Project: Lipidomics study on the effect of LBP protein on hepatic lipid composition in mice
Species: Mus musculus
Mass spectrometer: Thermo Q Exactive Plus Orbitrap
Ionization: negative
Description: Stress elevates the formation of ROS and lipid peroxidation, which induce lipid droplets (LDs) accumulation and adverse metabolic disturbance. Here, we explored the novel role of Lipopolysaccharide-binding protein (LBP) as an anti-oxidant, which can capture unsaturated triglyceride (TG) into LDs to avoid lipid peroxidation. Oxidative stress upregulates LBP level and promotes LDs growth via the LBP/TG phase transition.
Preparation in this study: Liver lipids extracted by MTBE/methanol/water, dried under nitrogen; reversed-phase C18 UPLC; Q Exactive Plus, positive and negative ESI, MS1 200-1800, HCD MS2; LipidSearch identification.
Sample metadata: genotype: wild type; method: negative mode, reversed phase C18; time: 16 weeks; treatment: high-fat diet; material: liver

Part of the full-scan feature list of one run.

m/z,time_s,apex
412.8495,661,4.1e4
912.5888,662,1.2e5
1018.5932,662,8.6e4
332.8576,662,7.1e4
588.8203,662,6.9e4
686.8335,662,4.3e4
218.9805,662,4.1e4
904.5246,664,2.1e5
950.6056,664,1.9e5
906.6174,664,1.7e5
374.9039,664,1.5e5
972.5124,664,1.1e5
316.8849,664,5.9e4
512.8751,664,5.6e4
325.8598,664,4.9e4
334.8953,664,4.5e4
356.9192,664,4.5e4
410.8617,664,4.5e4
469.9098,664,4.4e4
975.6047,664,4.2e4
221.8404,664,4.1e4
583.8814,664,4.0e4
456.8583,665,1.3e5
372.8989,665,7.4e4
314.9303,665,5.2e4
232.9128,665,4.5e4
582.8051,665,4.2e4
898.5082,665,4.0e4
469.1070,665,4.0e4
924.5902,666,1.1e5
730.5352,666,1.0e5
536.8803,666,9.6e4
400.8449,666,4.5e4
1456.8782,668,1.4e5
768.5123,668,1.1e5
301.5425,668,7.7e4
948.4835,668,5.8e4
453.9232,668,5.7e4
618.8473,668,4.9e4
827.3862,668,3.9e4
776.5557,669,2.1e5
954.5008,669,1.6e5
384.8592,669,1.5e5
848.5394,669,9.9e4
262.8778,669,9.2e4
808.4979,669,8.2e4
1022.4891,669,8.1e4
308.9138,669,8.0e4
660.8206,669,6.4e4
240.9267,669,5.1e4
1159.7117,669,4.8e4
498.8460,669,4.8e4
398.8518,669,4.3e4
215.0676,669,4.0e4
304.9123,670,1.4e5
504.8617,670,1.1e5
816.6082,670,6.6e4
411.8783,670,5.2e4
571.8655,670,4.6e4
708.8249,670,4.6e4
728.8075,670,4.2e4
211.8809,672,2.1e5
442.8911,672,1.7e5
510.8782,672,1.5e5
322.9019,672,1.4e5
436.8746,672,1.3e5
440.8857,672,1.2e5
822.5068,672,7.6e4
556.8778,672,7.5e4
624.8650,672,7.4e4
380.7114,672,7.3e4
740.6000,672,6.8e4
985.6305,672,6.0e4
734.8246,672,5.8e4
420.9031,672,5.0e4
672.8552,672,5.0e4
252.7759,672,4.9e4
724.8023,672,4.1e4
536.8192,672,4.1e4
262.7669,672,4.1e4
714.8397,672,3.8e4
726.5398,673,1.6e5
604.8687,673,8.3e4
718.8515,673,6.9e4
488.8903,673,6.4e4
384.8724,673,6.3e4
404.9265,673,6.0e4
520.8328,673,5.5e4
594.8505,673,5.4e4
526.8635,673,5.1e4
598.8502,675,1.7e5
1010.5480,675,1.3e5
537.4855,675,8.2e4
296.8881,675,4.4e4
1536.8675,677,2.1e5
1604.8513,677,9.6e4
702.5402,679,1.9e5
256.2343,679,4.0e4
1207.7097,680,2.2e5
939.5961,680,2.1e5
752.5554,680,1.8e5
301.5412,680,1.6e5
208.1567,680,1.3e5
1688.1888,680,1.2e5
1094.5212,680,9.6e4
298.9998,680,7.5e4
793.5947,680,7.1e4
272.2294,680,7.0e4
1042.5176,680,6.4e4
390.9035,680,5.7e4
239.9475,680,5.5e4
257.2102,680,5.0e4
855.5873,680,5.0e4
958.5481,682,2.6e5
884.5643,682,2.6e5
1046.5198,682,2.4e5
978.5319,682,2.4e5
849.5913,682,2.3e5
1098.5331,682,2.1e5
1621.2055,682,2.1e5
914.5086,682,1.9e5
916.5637,682,1.6e5
377.2701,682,1.6e5
1172.5374,682,1.6e5
946.5830,682,1.5e5
1166.5177,682,1.4e5
1114.5062,682,1.4e5
208.4013,682,1.4e5
985.5584,682,1.3e5
772.5818,682,1.3e5
1026.5354,682,1.3e5
984.5521,682,1.2e5
493.2387,682,1.2e5
952.5492,682,1.2e5
974.5322,682,1.1e5
982.4961,682,1.1e5
491.3562,682,1.1e5
1007.5849,682,1.1e5
225.1474,682,1.1e5
1182.4929,682,9.3e4
232.9297,682,9.2e4
756.5496,682,9.1e4
778.5696,682,9.0e4
1275.6961,682,8.9e4
236.1034,682,8.8e4
1052.5386,682,8.6e4
361.1610,682,8.5e4
1082.5559,682,8.2e4
467.2394,682,7.0e4
214.9504,682,6.6e4
208.4073,682,6.6e4
1050.4830,682,6.5e4
1234.5089,682,6.1e4
271.0052,682,5.8e4
299.1842,682,5.7e4
1120.5264,682,5.7e4
460.3269,682,5.4e4
299.1478,682,5.1e4
209.1164,682,4.8e4
346.0155,682,4.8e4
281.1738,682,4.6e4
253.1426,682,4.5e4
231.0027,682,4.3e4
818.5659,683,2.4e5
862.5518,683,2.4e5
1250.4782,683,8.2e4
1020.5315,683,7.8e4
228.1585,683,7.3e4
289.8833,683,6.7e4
1240.5238,683,6.7e4
403.2612,683,6.1e4
228.9580,683,6.0e4
380.2687,683,5.1e4
309.1688,683,4.7e4
243.0856,683,4.3e4
324.2520,683,4.1e4
203.0905,683,3.9e4
950.6046,684,1.3e5
215.0640,684,6.3e4
262.1358,684,4.6e4
923.6425,686,1.4e5
214.0126,686,3.8e4
768.5504,687,2.1e5
540.8176,687,4.9e4
215.1632,687,4.7e4
254.9371,687,4.7e4
897.6264,689,2.0e5
226.9641,689,1.6e5
965.6131,689,9.8e4
384.8722,689,6.3e4
214.9922,689,4.8e4
380.8606,689,4.0e4
1033.6011,690,5.5e4
650.7949,690,4.3e4
506.8579,691,5.0e4
560.8825,691,3.9e4
728.5560,693,2.4e5
672.7926,693,4.2e4
513.3760,693,4.1e4
482.8722,693,3.8e4
392.8351,693,3.8e4
844.5420,694,6.1e4
926.6055,695,2.2e5
718.5351,695,1.5e5
994.5931,695,1.1e5
1062.5791,695,7.7e4
1211.7432,695,3.9e4
600.5096,697,2.7e5
627.5280,697,1.2e5
940.6270,697,4.4e4
939.6247,697,4.3e4
986.6343,697,4.2e4
662.8339,697,3.9e4
215.0303,697,3.8e4
452.8608,698,4.8e4
571.8657,698,4.8e4
255.1946,698,4.4e4
249.8059,698,4.2e4
566.8996,700,5.7e4
470.8689,700,4.7e4
752.5559,700,4.4e4
574.8470,700,4.0e4
253.1791,700,3.8e4
1016.4986,701,1.7e5
802.5090,701,1.5e5
870.4953,701,1.2e5
1084.4858,701,1.1e5
874.5072,701,1.1e5
942.4948,701,1.0e5
1010.4830,701,8.1e4
1078.4681,701,7.9e4
890.4799,701,7.3e4
1026.4549,701,5.8e4
526.8635,701,5.2e4
1006.4706,701,4.4e4
938.4834,702,8.2e4
862.5525,704,1.8e5
524.8451,704,1.2e5
930.5396,704,9.2e4
1175.2830,704,5.5e4
744.4748,704,5.2e4
463.8934,704,4.9e4
790.5925,705,8.9e4
288.9344,705,8.0e4
350.1230,705,4.2e4
634.8869,705,3.8e4
800.6212,706,1.8e5
882.5293,706,1.0e5
778.5708,706,9.9e4
718.4599,706,8.0e4
363.8737,706,4.4e4
906.6299,708,1.1e5
1618.8690,709,1.4e5
834.9120,709,7.7e4
875.6817,711,7.4e4
911.6429,712,1.1e5
884.6343,712,8.1e4
686.8334,712,4.8e4
849.6656,715,1.4e5
1279.8168,715,1.1e5
846.6173,715,7.6e4
550.8593,715,5.3e4
953.6140,716,1.7e5
1263.8233,716,1.2e5
802.5714,716,1.1e5
1021.5998,716,8.5e4
838.5537,716,8.3e4
420.9032,716,5.5e4
363.9400,716,5.0e4
260.7700,716,4.3e4
231.1219,716,4.0e4
846.5587,718,1.3e5
914.5461,718,5.3e4
430.8588,718,4.5e4
940.6275,718,4.0e4
614.8239,718,3.9e4
592.8328,719,9.0e4
792.6076,719,6.2e4
401.1199,719,6.0e4
890.6345,719,6.0e4
492.8953,719,4.8e4
262.8045,719,4.8e4
265.9488,719,4.7e4
776.8111,719,4.4e4
303.1427,719,4.3e4
605.8844,719,4.0e4
395.9052,719,3.8e4
364.9361,719,3.8e4
536.8190,720,5.0e4
232.9128,720,4.9e4
604.8062,720,4.8e4
540.9007,720,4.4e4
578.8659,722,1.4e5
609.5543,722,6.0e4
262.7669,722,5.6e4
460.8219,722,4.7e4
356.9193,722,4.5e4
582.8056,722,4.3e4
1187.7442,723,2.1e5
691.4602,723,1.5e5
844.6585,723,5.9e4
364.8750,723,4.9e4
207.1008,723,3.9e4
590.8190,723,3.8e4
476.7942,723,3.8e4
599.5255,723,3.8e4
515.8926,723,3.8e4
650.8643,724,1.5e5
1209.7245,724,6.7e4
644.8464,724,6.4e4
452.8609,724,4.3e4
511.8491,724,4.2e4
1277.7107,724,3.8e4
252.7758,726,7.2e4
656.8120,726,6.9e4
393.8911,726,6.8e4
400.8447,726,5.2e4
662.8331,726,4.7e4
568.8364,726,4.4e4
740.7802,726,4.2e4
454.8438,726,4.0e4
780.5870,727,1.6e5
660.8200,727,6.9e4
588.6874,729,1.3e5
718.8514,729,7.5e4
466.8387,729,5.5e4
792.7885,729,5.3e4
500.8489,729,4.4e4
574.8466,729,4.1e4
724.8680,730,9.2e4
738.4848,730,5.3e4
676.7939,730,4.5e4
1067.5350,730,4.0e4
249.8060,730,4.0e4
361.8873,730,3.8e4
211.8808,731,2.7e5
702.8073,731,5.9e4
537.8971,731,4.7e4
728.8073,731,4.3e4
587.6864,731,4.1e4
656.8814,733,1.5e5
624.8648,733,1.0e5
706.4603,733,9.8e4
401.9227,733,6.2e4
385.9361,733,5.8e4
672.7916,733,5.1e4
256.8611,733,4.6e4
333.9357,734,8.5e4
724.8014,734,6.5e4
580.8629,734,5.7e4
827.3858,734,4.6e4
298.8851,734,4.5e4
392.8531,734,4.4e4
712.8336,735,4.6e4
786.8380,735,4.6e4
534.8254,735,4.5e4
357.8752,735,4.5e4
614.8254,735,3.9e4
325.9042,735,3.8e4
728.5558,737,2.4e5
778.5715,737,2.0e5
444.8881,737,8.5e4
692.8513,737,6.5e4
586.6852,737,5.8e4
468.8317,737,5.6e4
594.8495,737,5.3e4
796.5424,737,5.1e4
482.8724,737,4.7e4
760.8379,737,4.5e4
502.8465,737,4.5e4
636.8228,737,3.9e4
682.8147,737,3.9e4
672.8552,738,6.1e4
411.8781,738,5.2e4
648.8499,738,4.4e4
792.8548,738,4.2e4
538.8561,738,3.9e4
498.8458,740,6.6e4
398.8518,740,6.1e4
650.7947,740,4.5e4
432.8622,740,4.5e4
630.8087,740,3.9e4
846.6630,741,8.6e4
814.6358,741,4.9e4
254.7728,741,4.7e4
834.6182,742,1.5e5
514.8161,742,6.4e4
380.8604,742,4.2e4
1129.6184,744,1.9e5
983.6151,744,1.2e5
1055.6148,744,8.8e4
1003.5999,744,8.1e4
1139.5733,744,6.2e4
245.1012,744,4.0e4
847.6406,745,1.9e5
915.6238,745,1.4e5
214.9982,745,1.3e5
1197.6037,745,1.0e5
917.6291,745,7.0e4
1071.5864,745,6.4e4
